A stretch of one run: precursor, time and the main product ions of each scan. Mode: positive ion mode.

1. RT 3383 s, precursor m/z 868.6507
# m/z	relative abundance
504.471	3.4
584.292	1.9
586.456	3.5
669.795	3.4
682.737	4.6
683.758	64.0
685.735	4.4
727.784	2.3
770.836	2.8
783.772	3.8
808.689	3.7
809.733	14.6
810.740	100.0
850.720	8.1

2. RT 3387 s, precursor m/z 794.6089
# m/z	relative abundance
184.045	26.7
651.733	4.2
652.743	23.6
653.658	100.0
734.622	4.5
735.635	1.8

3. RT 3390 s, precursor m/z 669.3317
# m/z	relative abundance
125.125	1.6
137.129	1.1
165.102	1.1
179.221	1.0
181.189	1.6
277.277	15.2
294.692	4.7
295.313	100.0
340.088	36.1
649.933	1.6
650.912	6.0
652.295	99.1

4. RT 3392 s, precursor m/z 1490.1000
# m/z	relative abundance
603.644	64.2
604.622	100.0
605.618	52.4
704.842	4.2
730.768	3.7
732.616	6.7
744.570	47.8
745.638	81.1
746.613	40.3
758.658	4.7
760.804	7.9
771.925	3.5
772.702	3.3
786.677	7.0

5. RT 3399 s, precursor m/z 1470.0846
# m/z	relative abundance
363.273	2.1
364.255	9.2
365.350	2.2
585.524	7.6
603.573	100.0
604.766	2.1
726.507	51.9
733.761	2.2
744.085	11.3
744.698	52.7
966.836	16.6
968.243	2.1
1329.468	3.1
1410.094	2.3

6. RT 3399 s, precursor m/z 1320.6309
# m/z	relative abundance
493.299	40.7
771.896	25.7
793.439	35.2
879.888	38.2
944.975	34.8
974.313	35.4
1035.632	72.8
1160.709	36.5
1175.717	16.2
1248.836	97.7
1258.332	18.3
1277.649	17.9
1301.473	39.7
1303.508	100.0

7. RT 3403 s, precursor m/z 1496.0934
# m/z	relative abundance
603.700	18.3
604.669	21.6
605.673	14.7
628.722	40.1
726.941	14.8
735.781	62.9
736.738	14.5
748.672	100.0
751.702	21.6
760.731	22.3
761.763	31.5
762.742	34.3
769.791	26.3
1496.076	19.4

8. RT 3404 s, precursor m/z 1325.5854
# m/z	relative abundance
540.754	11.2
566.884	11.8
758.739	22.6
759.734	20.1
760.819	52.5
761.672	9.0
786.762	100.0
787.749	56.3
810.852	10.9
933.510	10.2
1270.271	11.7
1282.115	17.4
1283.049	8.6
1288.102	13.9

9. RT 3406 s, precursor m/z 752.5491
# m/z	relative abundance
359.253	16.1
360.292	24.2
363.331	30.0
364.283	47.3
365.277	57.6
366.282	27.3
388.334	20.3
389.347	18.9
390.302	100.0
392.308	62.3
393.309	89.7
394.304	47.0
611.607	62.7
734.604	57.7

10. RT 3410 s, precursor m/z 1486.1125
# m/z	relative abundance
341.360	2.1
577.660	23.6
627.621	43.5
718.617	54.4
732.818	10.3
741.689	2.3
767.688	9.5
768.657	100.0
769.725	2.3
781.950	2.7
782.736	4.8
901.852	2.2
951.872	4.9
1427.290	3.2

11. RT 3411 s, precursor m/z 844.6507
# m/z	relative abundance
184.093	9.8
310.070	3.7
462.431	7.3
484.550	6.4
604.532	3.9
645.673	4.1
658.671	3.6
659.691	35.1
661.651	4.3
703.775	10.4
784.760	7.4
785.722	34.2
786.737	100.0
826.650	9.2

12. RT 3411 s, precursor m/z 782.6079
# m/z	relative abundance
183.962	67.6
577.661	1.2
599.585	18.3
627.613	5.8
641.601	12.2
722.845	7.7
723.550	100.0

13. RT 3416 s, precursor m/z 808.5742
# m/z	relative abundance
184.026	11.1
625.650	19.4
652.680	1.1
653.692	2.5
749.596	100.0
750.359	3.0

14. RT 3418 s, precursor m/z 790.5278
# m/z	relative abundance
120.966	22.7
164.009	42.7
184.074	30.3
185.077	6.1
186.078	5.8
341.305	11.8
443.254	3.4
463.223	5.4
605.552	21.5
627.535	24.8
649.518	100.0
650.523	9.1
667.528	3.7
747.494	13.5

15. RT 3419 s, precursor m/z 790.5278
# m/z	relative abundance
184.026	10.9
185.053	3.7
186.037	2.4
506.360	1.1
591.686	1.6
605.655	81.2
606.307	2.5
627.648	1.2
649.626	100.0
650.306	2.3
667.647	6.5
731.603	5.4
747.564	99.2
748.185	3.2

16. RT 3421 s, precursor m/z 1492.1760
# m/z	relative abundance
718.651	85.2
732.667	12.8
744.674	1.8
748.776	1.3
774.702	100.0
775.583	1.0
788.693	14.9
859.797	1.2
901.690	4.4
957.722	8.3
1433.143	5.4

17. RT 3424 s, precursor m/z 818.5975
# m/z	relative abundance
184.012	100.0
508.468	2.5
550.419	14.7
619.648	1.4
633.711	23.0
635.665	2.7
675.697	1.5
676.629	9.6
677.653	22.7
758.671	12.0
759.648	79.7
760.789	1.5
774.657	12.8
775.621	16.8

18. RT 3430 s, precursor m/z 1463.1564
# m/z	relative abundance
718.675	8.4
719.702	13.6
720.654	100.0
733.828	1.8
734.669	11.8
744.641	69.0
745.624	15.7
746.640	7.9
758.661	12.7
759.641	2.0
760.737	1.2
903.690	5.0
927.691	8.5
1405.124	5.4

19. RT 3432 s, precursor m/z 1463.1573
# m/z	relative abundance
718.632	95.4
719.623	83.6
732.644	13.2
733.634	14.0
743.981	8.6
744.676	91.9
745.637	100.0
758.663	12.8
759.662	14.7
901.669	6.1
902.666	6.8
927.660	7.5
928.754	8.4
1404.114	10.0

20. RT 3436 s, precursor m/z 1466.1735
# m/z	relative abundance
720.721	89.0
721.709	100.0
722.671	51.9
734.718	10.5
735.737	11.5
736.738	6.4
744.733	38.2
745.714	65.0
746.679	68.5
759.730	12.2
760.698	11.5
928.758	9.4
929.749	8.6
1407.257	11.3

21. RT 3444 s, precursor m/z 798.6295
# m/z	relative abundance
184.007	100.0
184.997	16.4
185.956	2.7
482.391	1.1
591.633	1.5
613.616	2.0
614.597	13.2
615.598	4.5
657.619	1.4
737.611	7.5
738.589	78.0
739.557	26.1
755.512	7.7

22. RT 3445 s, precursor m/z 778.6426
# m/z	relative abundance
104.107	3.0
120.966	2.7
125.000	3.4
146.982	2.3
164.009	2.5
184.073	100.0
185.077	37.3
186.078	31.8
187.081	6.7
389.306	6.7
462.334	3.2
464.348	2.8
490.365	5.2
637.517	5.5

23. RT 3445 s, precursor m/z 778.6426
# m/z	relative abundance
184.000	11.5
185.968	5.5
387.309	6.5
389.326	33.0
390.300	95.8
391.308	15.0
392.334	20.9
393.303	16.3
394.299	8.8
490.427	9.1
593.636	9.0
637.633	100.0
735.683	6.2
760.611	19.7

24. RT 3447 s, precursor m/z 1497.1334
# m/z	relative abundance
720.882	28.4
721.786	31.4
722.726	32.0
723.889	25.7
736.758	18.4
766.836	20.8
776.769	19.0
777.903	16.8
778.809	16.4
1124.358	17.1
1125.317	72.0
1126.100	60.4
1137.971	92.0
1138.714	100.0

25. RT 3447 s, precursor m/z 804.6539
# m/z	relative abundance
95.085	5.8
102.055	4.1
120.966	5.0
146.982	6.3
184.073	100.0
185.077	24.3
186.078	21.0
187.081	4.9
341.305	5.8
605.550	38.2
627.536	8.5
649.517	32.3
663.528	4.1
745.506	3.8

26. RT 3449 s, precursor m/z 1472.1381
# m/z	relative abundance
722.844	66.8
723.871	79.3
728.760	41.8
740.700	43.3
748.848	47.1
749.691	38.7
750.746	100.0
751.850	33.9
796.640	89.4
905.936	33.8
1111.628	39.5
1112.272	52.6
1113.037	46.7
1413.270	28.6

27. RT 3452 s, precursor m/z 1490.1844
# m/z	relative abundance
720.677	5.3
744.721	60.4
745.859	9.1
746.743	100.0
758.736	12.0
759.879	1.2
760.758	11.2
770.768	4.6
927.736	7.8
929.852	4.7
1431.281	5.2

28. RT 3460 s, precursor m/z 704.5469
# m/z	relative abundance
184.017	3.6
266.280	2.2
339.317	17.6
340.325	29.6
341.333	18.0
364.303	68.5
365.302	100.0
366.305	53.8
390.330	5.7
391.322	9.5
392.331	6.0
563.668	3.7
685.711	11.1
686.635	31.3

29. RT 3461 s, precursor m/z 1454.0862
# m/z	relative abundance
339.277	3.1
364.252	30.4
389.313	19.0
390.290	2.3
512.324	2.4
561.580	5.9
611.580	9.9
702.594	32.7
734.639	4.8
752.001	13.2
752.664	100.0
776.556	2.0
924.810	13.7
974.824	15.0

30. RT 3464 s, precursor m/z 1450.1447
# m/z	relative abundance
606.822	2.0
607.670	2.4
703.977	1.9
704.750	3.0
705.893	2.3
706.704	1.6
718.922	3.3
724.694	2.7
732.693	2.9
746.726	58.2
747.748	100.0
748.745	73.0
776.741	1.7
970.931	1.8

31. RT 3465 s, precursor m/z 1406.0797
# m/z	relative abundance
339.320	15.2
340.313	10.0
364.280	45.5
365.281	22.2
561.620	11.8
562.611	14.9
563.621	7.2
685.742	5.3
702.628	69.8
703.670	100.0
704.630	54.9
924.987	8.5
925.933	24.9
926.952	31.1

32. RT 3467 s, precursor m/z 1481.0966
# m/z	relative abundance
720.749	49.6
721.708	29.5
732.808	12.4
734.731	67.0
735.748	34.7
746.738	70.5
747.734	100.0
748.764	46.9
749.921	32.3
760.585	32.6
761.710	19.7
777.981	18.4
778.871	31.0
779.799	13.5

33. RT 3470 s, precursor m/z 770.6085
# m/z	relative abundance
184.058	37.0
504.458	3.0
629.712	100.0
709.680	3.1
710.680	32.0
711.670	10.8

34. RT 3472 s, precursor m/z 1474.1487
# m/z	relative abundance
462.315	12.3
629.590	46.2
630.664	62.5
631.676	38.0
702.657	10.3
703.605	9.7
744.812	12.6
746.684	39.8
770.669	80.0
771.728	100.0
772.702	61.7
896.954	9.8
992.915	10.8
994.547	12.5

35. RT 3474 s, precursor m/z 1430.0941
# m/z	relative abundance
339.305	16.8
364.273	18.1
390.299	33.5
462.349	3.7
561.639	7.9
587.598	14.1
684.649	2.7
701.773	3.3
702.635	55.3
710.661	4.1
725.701	1.7
726.808	3.1
728.573	100.0
950.852	42.4

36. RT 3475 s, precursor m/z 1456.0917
# m/z	relative abundance
339.308	4.5
364.324	11.0
365.373	5.0
390.337	9.4
392.365	4.7
612.922	5.1
613.716	59.8
702.655	16.3
703.680	9.8
728.783	13.4
752.661	22.0
753.743	39.2
754.694	100.0
976.969	14.9

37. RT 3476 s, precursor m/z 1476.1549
# m/z	relative abundance
704.844	9.4
718.618	22.7
731.716	11.2
732.699	100.0
744.739	88.9
746.801	36.3
748.108	8.3
758.747	11.1
772.931	12.3
774.730	8.5
897.782	14.0
899.856	8.6
956.898	19.7
1417.477	11.5

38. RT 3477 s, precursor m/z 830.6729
# m/z	relative abundance
183.955	39.7
382.235	6.5
444.424	6.6
631.599	72.4
645.737	52.1
647.484	5.0
661.655	6.0
689.700	7.9
770.769	5.0
771.675	100.0
772.709	18.4
787.613	7.6
812.644	29.1
813.860	6.8

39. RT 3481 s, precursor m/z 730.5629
# m/z	relative abundance
95.085	3.5
97.101	3.4
109.101	4.3
135.117	4.2
184.073	41.8
292.301	3.9
293.303	6.9
294.307	3.7
339.289	60.9
340.293	100.0
341.296	59.0
390.276	8.9
391.280	13.4
392.283	5.7

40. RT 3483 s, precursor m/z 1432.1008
# m/z	relative abundance
339.272	20.7
340.261	15.2
364.232	18.7
390.262	45.9
391.266	24.6
563.600	42.0
702.612	35.4
703.636	55.3
704.615	61.9
728.603	84.1
729.627	100.0
730.605	55.7
951.885	30.5
952.847	44.5

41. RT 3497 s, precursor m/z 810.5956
# m/z	relative abundance
95.085	1.5
125.000	1.9
146.982	100.0
184.074	73.9
185.077	1.8
265.253	1.6
467.254	4.1
605.552	46.8
606.554	10.4
627.533	73.4
628.536	16.8
751.526	24.4
752.530	6.1
810.599	9.5

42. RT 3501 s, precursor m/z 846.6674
# m/z	relative abundance
184.008	25.0
309.303	1.8
552.312	3.6
564.356	1.4
659.780	1.6
661.664	23.2
662.916	1.5
663.773	1.8
705.670	10.4
786.656	9.6
787.673	56.6
788.677	100.0
828.737	3.4
829.582	2.7

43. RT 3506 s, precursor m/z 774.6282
# m/z	relative abundance
184.002	57.6
185.007	10.1
185.997	1.9
414.331	8.6
463.368	2.2
481.359	4.2
611.680	1.0
633.619	15.9
651.631	7.9
731.606	100.0

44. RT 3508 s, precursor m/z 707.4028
# m/z	relative abundance
167.129	1.0
184.001	7.5
185.048	1.2
237.236	1.2
321.985	32.0
333.325	25.9
351.309	100.0
371.124	1.1
439.260	1.9
566.683	3.9
587.675	2.4
609.577	4.0
688.820	2.6
690.266	49.4

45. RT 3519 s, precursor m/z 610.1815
# m/z	relative abundance
147.066	4.4
149.045	13.0
221.085	30.6
239.096	8.6
266.999	11.1
281.052	20.5
285.010	19.3
299.062	13.5
326.966	2.9
344.977	3.5
355.070	100.0
400.985	15.4
415.038	10.3
418.996	4.4

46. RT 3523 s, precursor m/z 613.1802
# m/z	relative abundance
149.045	26.7
221.085	38.2
222.086	23.2
223.081	21.4
281.052	16.3
282.052	16.7
283.049	17.7
285.010	17.5
287.007	17.3
355.071	47.6
356.071	82.8
357.068	100.0
358.069	94.0
403.983	18.3

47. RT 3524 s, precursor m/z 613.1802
# m/z	relative abundance
221.148	3.8
222.147	4.4
223.098	4.1
281.081	3.8
282.167	4.5
283.090	4.5
355.158	39.1
356.142	78.8
357.128	96.8
358.113	100.0
373.179	5.3
374.187	6.3
580.272	11.4
596.208	6.9

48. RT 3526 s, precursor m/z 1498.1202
# m/z	relative abundance
361.294	6.5
392.421	21.4
605.810	90.0
611.590	9.8
734.689	5.4
735.889	21.4
746.700	87.4
750.631	8.8
751.900	9.4
752.690	100.0
762.255	8.4
762.966	5.2
769.690	7.1
997.123	21.7

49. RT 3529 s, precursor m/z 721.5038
# m/z	relative abundance
184.033	100.0
185.024	25.5
186.045	2.5
293.804	1.1
364.342	2.2
482.588	2.3
576.738	3.3
580.771	7.5
581.784	5.5
597.668	3.0
607.608	2.0
663.600	11.8
686.868	1.2
705.813	1.9

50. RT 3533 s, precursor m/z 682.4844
# m/z	relative abundance
283.292	7.2
318.226	4.7
367.347	5.1
397.221	5.8
413.465	5.1
466.423	4.8
558.672	8.3
562.754	7.0
584.732	17.6
608.914	5.2
624.734	8.9
663.670	5.4
664.763	47.5
665.582	100.0

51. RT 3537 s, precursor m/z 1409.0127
# m/z	relative abundance
540.868	12.3
542.420	9.4
605.745	10.7
606.682	18.7
691.585	16.0
746.811	100.0
788.903	28.4
810.691	34.5
816.844	4.3
825.957	9.7
836.815	17.6
856.599	28.1
1316.138	24.3
1321.154	11.4

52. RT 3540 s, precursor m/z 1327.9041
# m/z	relative abundance
439.243	6.7
440.327	5.5
495.343	25.6
496.307	26.8
497.426	8.3
551.414	17.8
552.401	22.4
553.417	8.2
607.439	21.2
608.508	35.9
609.493	15.4
663.512	54.2
664.535	100.0
665.515	53.0

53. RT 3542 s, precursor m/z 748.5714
# m/z	relative abundance
184.014	13.8
185.027	3.1
605.662	8.7
606.688	13.0
607.636	100.0
608.506	1.1

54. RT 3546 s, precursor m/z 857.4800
# m/z	relative abundance
116.968	31.8
124.998	1.0
134.978	1.8
184.073	51.3
185.077	2.8
195.036	100.0
770.485	1.2

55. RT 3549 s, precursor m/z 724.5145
# m/z	relative abundance
266.325	3.0
361.283	32.8
364.256	100.0
386.234	5.7
577.631	7.9
578.724	5.0
583.613	4.9
599.611	15.9
600.634	23.8
601.667	2.9
665.627	2.4
681.554	55.7
705.725	2.4
706.622	15.9

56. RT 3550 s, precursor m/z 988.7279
# m/z	relative abundance
484.478	9.5
646.720	39.0
689.751	8.6
756.960	8.7
765.756	9.2
788.678	9.4
810.737	17.4
812.684	8.1
824.735	12.8
826.777	12.0
926.763	11.8
928.749	34.2
970.920	100.0
971.817	17.9

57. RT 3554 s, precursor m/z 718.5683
# m/z	relative abundance
184.025	59.0
339.351	18.8
340.367	24.6
341.357	11.3
365.327	13.9
378.335	74.8
379.337	100.0
380.320	42.2
392.369	16.7
393.354	21.1
394.353	11.9
577.650	42.7
699.677	17.9
700.706	27.1

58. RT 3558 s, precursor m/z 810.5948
# m/z	relative abundance
95.085	1.8
125.000	1.7
146.982	100.0
184.074	61.9
265.253	2.3
467.254	5.8
469.269	1.9
605.552	46.4
606.554	7.8
627.533	67.0
628.537	11.4
751.525	17.5
752.529	3.1
810.602	5.9

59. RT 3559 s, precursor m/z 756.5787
# m/z	relative abundance
95.085	3.8
146.982	6.6
184.073	10.2
295.319	3.4
363.290	55.1
364.293	100.0
365.296	62.7
391.320	4.3
392.294	11.6
393.296	18.3
394.299	9.6
615.572	7.8
697.518	11.6
756.589	3.8

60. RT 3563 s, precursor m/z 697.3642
# m/z	relative abundance
209.182	1.0
223.265	1.2
305.359	17.3
323.351	100.0
340.063	29.7
678.628	3.6
680.290	61.5

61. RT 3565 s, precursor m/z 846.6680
# m/z	relative abundance
184.034	12.2
562.458	1.4
564.425	1.9
659.798	2.2
660.727	4.9
661.736	100.0
663.736	2.8
705.696	91.3
748.734	1.4
786.633	5.1
787.686	32.5
788.823	17.2
803.718	4.6
828.778	4.9

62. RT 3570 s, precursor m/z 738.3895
# m/z	relative abundance
163.950	3.0
294.336	10.4
295.318	9.4
361.316	2.3
378.402	6.5
400.281	5.9
414.341	3.3
575.708	2.9
597.713	6.0
615.649	4.2
679.714	3.2
695.593	100.0
696.230	3.2
720.746	3.3

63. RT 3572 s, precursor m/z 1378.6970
# m/z	relative abundance
550.314	60.7
580.745	25.7
713.535	35.8
730.678	34.8
808.648	32.3
812.709	30.8
839.787	76.3
850.883	35.2
1013.999	55.4
1014.875	52.8
1175.175	26.0
1319.177	31.8
1360.252	48.6
1361.287	100.0

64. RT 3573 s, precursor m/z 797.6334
# m/z	relative abundance
184.066	100.0
185.029	6.4
529.477	1.1
591.715	1.1
615.741	2.0
655.729	4.6
656.743	22.3
657.706	55.7
658.313	2.2
738.719	3.7
739.676	12.6
755.758	2.2

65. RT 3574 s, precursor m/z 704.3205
# m/z	relative abundance
184.073	7.3
272.007	2.2
333.038	2.0
419.446	2.0
465.126	2.5
465.963	2.1
537.164	2.3
652.249	2.3
676.203	2.0
704.324	100.0

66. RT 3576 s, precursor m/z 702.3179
# m/z	relative abundance
95.086	3.2
121.101	1.8
123.117	1.8
135.116	2.3
149.133	1.4
196.906	1.4
265.253	3.3
266.285	6.3
311.257	3.4
339.290	100.0
364.261	13.1
406.229	1.8
453.353	1.4
702.322	46.8

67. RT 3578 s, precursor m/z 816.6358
# m/z	relative abundance
183.983	100.0
184.973	24.2
185.990	9.0
369.175	1.1
505.409	1.0
675.691	1.2
693.514	3.3
718.682	1.0
757.611	11.5
773.597	4.1
798.721	2.1
799.809	1.1

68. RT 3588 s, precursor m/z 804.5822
# m/z	relative abundance
184.014	100.0
184.992	9.3
387.317	5.9
392.346	11.8
413.343	5.5
418.356	19.7
446.388	18.8
605.649	19.1
662.674	5.2
680.715	6.9
760.645	35.8
761.609	13.9
785.760	12.4
786.757	18.3

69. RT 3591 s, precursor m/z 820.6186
# m/z	relative abundance
120.966	1.6
146.982	18.1
164.009	6.3
184.074	96.6
615.572	21.2
616.576	1.8
637.554	25.5
638.580	2.5
657.582	3.1
679.563	9.1
761.547	100.0
762.552	9.7
777.540	3.5
820.621	27.3

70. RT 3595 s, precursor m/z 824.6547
# m/z	relative abundance
184.021	82.5
185.012	7.7
185.999	2.5
639.722	2.2
641.704	18.6
681.745	6.5
682.909	11.9
683.745	79.5
726.676	3.0
764.828	6.8
765.692	100.0
766.785	2.8
781.750	1.8
806.931	1.6

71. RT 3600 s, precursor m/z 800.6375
# m/z	relative abundance
183.992	100.0
185.001	15.2
185.974	2.5
414.325	1.7
616.696	1.3
658.678	1.4
659.656	7.7
677.669	4.2
740.554	8.1
741.592	3.3
756.772	2.2
757.605	34.4
781.790	2.0
782.838	2.4

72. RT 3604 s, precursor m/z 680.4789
# m/z	relative abundance
311.350	5.9
535.526	8.1
568.449	5.6
604.631	7.9
619.869	6.4
620.631	12.3
622.597	23.5
624.502	17.8
630.881	5.5
644.763	14.2
645.649	7.1
661.876	10.5
662.630	100.0
663.593	50.7

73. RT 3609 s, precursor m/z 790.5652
# m/z	relative abundance
184.006	64.4
184.985	14.1
185.971	2.9
591.674	1.1
605.621	100.0
649.723	2.6
692.657	1.5
731.602	1.4
747.697	4.1

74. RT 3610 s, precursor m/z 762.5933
# m/z	relative abundance
183.962	100.0
184.929	13.1
186.017	2.9
294.273	13.9
296.362	1.2
577.625	1.3
615.612	1.9
616.614	1.7
621.631	5.2
637.632	4.5
638.637	6.2
663.531	6.9

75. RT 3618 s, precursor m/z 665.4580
# m/z	relative abundance
551.518	1.6
552.511	8.9
553.489	9.0
607.777	11.5
608.627	89.2
609.489	100.0
610.146	3.0

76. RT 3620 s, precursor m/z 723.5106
# m/z	relative abundance
146.982	39.6
184.073	100.0
185.077	28.8
186.078	15.9
187.083	1.4
273.726	1.4
303.849	1.4
327.177	2.9
340.003	7.5
577.498	6.4
577.574	8.1
599.492	15.8
599.562	2.9
603.531	2.3

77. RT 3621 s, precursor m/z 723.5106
# m/z	relative abundance
184.039	30.5
184.979	9.4
185.983	7.9
339.995	6.5
349.387	5.8
364.241	11.5
577.650	45.5
599.536	100.0
625.546	9.9
664.569	10.2
665.637	5.7
704.834	12.0
705.644	19.0
706.400	41.4

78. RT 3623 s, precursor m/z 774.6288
# m/z	relative abundance
183.994	100.0
184.982	17.8
185.974	3.0
504.390	2.8
505.378	4.2
506.434	1.3
508.371	1.1
509.418	1.5
532.529	1.0
533.512	1.7
633.596	1.3
731.576	6.7
774.624	27.6

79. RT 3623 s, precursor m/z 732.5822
# m/z	relative abundance
184.074	100.0
267.288	2.7
314.278	2.4
339.290	15.0
340.293	24.2
341.296	13.5
364.262	9.0
365.265	13.0
366.268	6.6
367.321	40.6
368.325	77.5
369.327	55.2
393.297	4.0
394.298	2.4

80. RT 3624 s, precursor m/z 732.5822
# m/z	relative abundance
184.030	20.8
340.370	9.1
364.365	74.0
365.325	100.0
366.318	49.9
367.358	19.0
368.374	34.0
369.375	21.9
392.362	22.6
393.362	35.9
394.358	22.0
591.683	5.2
713.730	5.8
714.687	39.7

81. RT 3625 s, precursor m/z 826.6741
# m/z	relative abundance
120.966	4.1
125.000	2.8
146.982	3.2
164.009	5.2
184.074	100.0
185.077	17.7
186.078	5.6
222.014	3.7
335.332	2.1
487.222	3.8
627.536	1.6
643.557	1.8
685.554	9.1
783.530	9.3

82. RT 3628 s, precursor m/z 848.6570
# m/z	relative abundance
125.000	0.6
184.074	22.8
185.077	1.1
848.660	100.0

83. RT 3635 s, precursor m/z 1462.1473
# m/z	relative abundance
339.339	8.6
392.318	23.5
393.401	13.1
589.621	34.6
590.613	11.9
690.755	8.4
729.905	8.2
730.712	38.0
731.799	100.0
732.675	38.8
954.748	10.0
982.788	35.4
1251.682	10.1
1388.366	8.3

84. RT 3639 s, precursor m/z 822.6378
# m/z	relative abundance
125.000	3.3
184.074	100.0
822.645	75.1

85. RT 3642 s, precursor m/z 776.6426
# m/z	relative abundance
184.012	100.0
184.952	20.1
185.950	4.8
392.333	1.2
652.679	10.8
733.579	2.1

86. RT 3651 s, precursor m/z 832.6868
# m/z	relative abundance
184.042	50.1
386.324	21.7
387.345	12.1
415.371	11.9
418.306	27.3
446.420	46.7
447.405	86.7
448.439	48.7
633.706	35.0
647.714	35.1
691.835	100.0
773.653	48.4
803.611	17.9
814.885	42.0

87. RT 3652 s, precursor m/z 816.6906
# m/z	relative abundance
125.000	3.5
184.074	100.0
185.077	30.6
186.078	19.9
187.081	1.8

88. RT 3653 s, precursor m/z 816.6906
# m/z	relative abundance
183.962	100.0
184.960	41.2
185.982	23.2
186.963	2.1
631.667	2.5
718.634	1.4
757.580	6.3
759.717	1.4
773.682	3.8
797.904	3.1
798.759	29.3
799.669	2.1
807.052	1.1
807.789	1.2

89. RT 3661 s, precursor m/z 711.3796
# m/z	relative abundance
319.319	25.4
337.294	100.0
339.982	26.0
442.276	3.9
564.835	3.8
565.635	84.9
586.491	4.2
587.586	41.1
590.655	9.4
591.626	26.4
612.628	10.3
613.628	15.0
692.990	7.3
694.299	55.8

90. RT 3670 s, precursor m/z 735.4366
# m/z	relative abundance
184.013	100.0
184.992	7.3
322.035	26.7
361.411	36.2
379.412	95.5
589.691	18.6
592.710	15.1
593.717	45.4
594.712	50.5
611.661	31.5
615.774	11.8
637.692	25.1
717.902	12.4
718.520	24.0

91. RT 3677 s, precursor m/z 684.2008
# m/z	relative abundance
149.045	26.4
207.033	9.6
221.085	45.5
225.043	25.1
239.096	12.4
267.000	9.1
281.052	18.6
285.010	16.4
299.062	11.7
341.018	100.0
355.071	66.3
359.029	68.1
400.985	15.8
429.089	40.3

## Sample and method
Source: Homo sapiens
Acquired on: LTQ Orbitrap Velos
Method: lipidomics, positive mode
Material: Calu-3 2B4 cells
Time: 0 hours
Treatment: mock infection
Data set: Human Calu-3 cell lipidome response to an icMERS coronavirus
